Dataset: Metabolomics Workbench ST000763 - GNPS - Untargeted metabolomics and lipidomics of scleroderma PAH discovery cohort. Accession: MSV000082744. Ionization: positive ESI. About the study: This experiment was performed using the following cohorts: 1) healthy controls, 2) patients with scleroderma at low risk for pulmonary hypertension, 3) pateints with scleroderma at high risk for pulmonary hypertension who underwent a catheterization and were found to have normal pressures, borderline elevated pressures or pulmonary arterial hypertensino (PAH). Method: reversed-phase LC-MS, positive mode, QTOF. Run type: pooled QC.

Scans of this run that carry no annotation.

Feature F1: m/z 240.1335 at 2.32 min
high, >33% | 85.041, 127.087
mid, 8-33% | 180.977, 149.020, 223.146
low, <8% | 157.968

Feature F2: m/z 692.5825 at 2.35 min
high, >33% | 692.578
mid, 8-33% | 100.114, 184.073
low, <8% | 634.431, 593.474, 632.417, 575.471, 546.348, 279.234, 524.364

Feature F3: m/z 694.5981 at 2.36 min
high, >33% | 694.596
mid, 8-33% | 100.113, 579.535, 634.439
low, <8% | 184.072, 577.475, 279.233, 636.426, 83.087, 315.248

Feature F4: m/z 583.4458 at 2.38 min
high, >33% | 525.373
mid, 8-33% | 524.369, 184.073
low, <8% | 507.365, 185.077, 104.108

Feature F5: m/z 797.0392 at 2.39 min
high, >33% | 546.352, 524.371, 797.036
mid, 8-33% | 487.274
low, <8% | 184.073, 506.358, 538.378, 104.107

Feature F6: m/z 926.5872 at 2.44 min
high, >33% | 866.552, 644.317
mid, 8-33% | 763.456
low, <8% | 541.220, 546.351, 644.167

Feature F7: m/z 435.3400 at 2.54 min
high, >33% | 352.160, 417.332, 127.088, 399.334
mid, 8-33% | 352.193, 84.082, 100.115, 375.291, 352.216, 336.179

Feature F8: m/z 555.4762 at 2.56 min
high, >33% | 555.474
mid, 8-33% | 59.064, 495.332
low, <8% | 495.174, 100.116, 520.407, 495.263, 497.291, 495.376, 537.434

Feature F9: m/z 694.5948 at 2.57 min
high, >33% | 694.594
mid, 8-33% | 100.113, 579.535
low, <8% | 634.442, 279.231, 577.477, 595.497, 83.088, 633.432, 184.076

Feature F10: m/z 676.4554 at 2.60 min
high, >33% | 616.174, 676.453
mid, 8-33% | 184.073
low, <8% | 557.158

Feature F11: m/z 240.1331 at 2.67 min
high, >33% | 240.136, 127.088, 85.042
mid, 8-33% | 180.976, 164.078, 163.078
low, <8% | 139.010, 139.055, 139.081, 149.026

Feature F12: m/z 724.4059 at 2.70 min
high, >33% | 88.115, 665.372, 664.442
mid, 8-33% | 662.423, 576.169, 639.333, 639.366, 184.068, 541.415, 100.114

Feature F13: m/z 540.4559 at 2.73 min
high, >33% | 505.428, 487.411, 540.463, 523.429
mid, 8-33% | 469.409, 451.390, 459.420, 477.393
low, <8% | 189.169, 95.087

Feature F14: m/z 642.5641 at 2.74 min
high, >33% | 281.246, 317.266, 299.259, 579.502
mid, 8-33% | 362.226, 263.239, 245.229, 522.387, 625.496, 584.245

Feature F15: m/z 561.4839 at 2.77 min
high, >33% | 561.481
mid, 8-33% | 502.295, 525.474, 543.474, 307.259
low, <8% | 525.448, 501.295, 293.237, 321.284, 59.063

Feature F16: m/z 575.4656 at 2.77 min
high, >33% | 575.461
mid, 8-33% | 557.443, 539.459
low, <8% | 447.341, 475.364, 403.355, 515.333, 279.229, 389.346, 265.211

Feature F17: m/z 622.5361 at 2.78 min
high, >33% | 622.529, 184.072
mid, 8-33% | 100.112
low, <8% | 562.382, 481.351, 124.999, 559.460, 577.495, 341.272, 340.250

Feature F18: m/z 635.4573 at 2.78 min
high, >33% | 635.455
mid, 8-33% | 355.215
low, <8% | 337.209, 59.063, 353.197, 319.191

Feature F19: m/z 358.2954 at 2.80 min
high, >33% | 358.295, 341.093
mid, 8-33% | 298.275, 256.965, 87.046
low, <8% | 152.063, 313.143, 341.329, 229.044, 212.236

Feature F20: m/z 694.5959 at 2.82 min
high, >33% | 694.596
mid, 8-33% | 579.530, 100.113
low, <8% | 595.495, 634.445, 279.231, 577.477, 658.434, 658.419, 83.086

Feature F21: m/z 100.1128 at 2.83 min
high, >33% | 55.058, 83.088, 100.114
low, <8% | 53.042

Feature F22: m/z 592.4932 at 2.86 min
high, >33% | 557.455, 575.463, 592.484
mid, 8-33% | 539.444, 279.231, 521.431, 403.355
low, <8% | 475.374, 534.355, 387.361

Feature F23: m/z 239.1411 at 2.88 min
high, >33% | 239.141
mid, 8-33% | 197.097, 155.049, 154.083, 163.075, 105.032, 127.046, 84.085
low, <8% | 114.027, 169.098

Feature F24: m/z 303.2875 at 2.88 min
high, >33% | 261.161, 303.289, 286.137, 286.215, 199.022, 88.114, 181.022, 147.075, 138.969
mid, 8-33% | 88.080

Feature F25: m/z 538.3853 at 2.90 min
high, >33% | 538.382
mid, 8-33% | 184.073, 521.417, 520.364
low, <8% | 520.348, 485.396, 503.410, 104.105, 536.664, 467.397

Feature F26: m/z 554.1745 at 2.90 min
high, >33% | 371.100, 355.068
mid, 8-33% | 223.062, 554.171, 266.998, 281.052, 207.031, 537.145
low, <8% | 297.081, 341.021

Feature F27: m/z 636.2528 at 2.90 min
high, >33% | 636.248
mid, 8-33% | 100.114
low, <8% | 384.954, 525.034, 619.186, 55.060, 462.996, 83.084, 446.967, 356.210

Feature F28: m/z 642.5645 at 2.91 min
high, >33% | 642.564
mid, 8-33% | 281.247, 317.268, 299.255
low, <8% | 579.499, 263.233, 361.223, 245.224, 597.493, 362.236

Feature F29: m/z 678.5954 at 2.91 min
high, >33% | 678.595, 184.073
mid, 8-33% | 100.112, 618.176, 618.438
low, <8% | 642.423, 642.480, 124.998, 577.477, 86.095

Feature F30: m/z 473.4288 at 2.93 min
high, >33% | 473.432, 88.113, 88.077
mid, 8-33% | 70.067
low, <8% | 244.182, 390.185
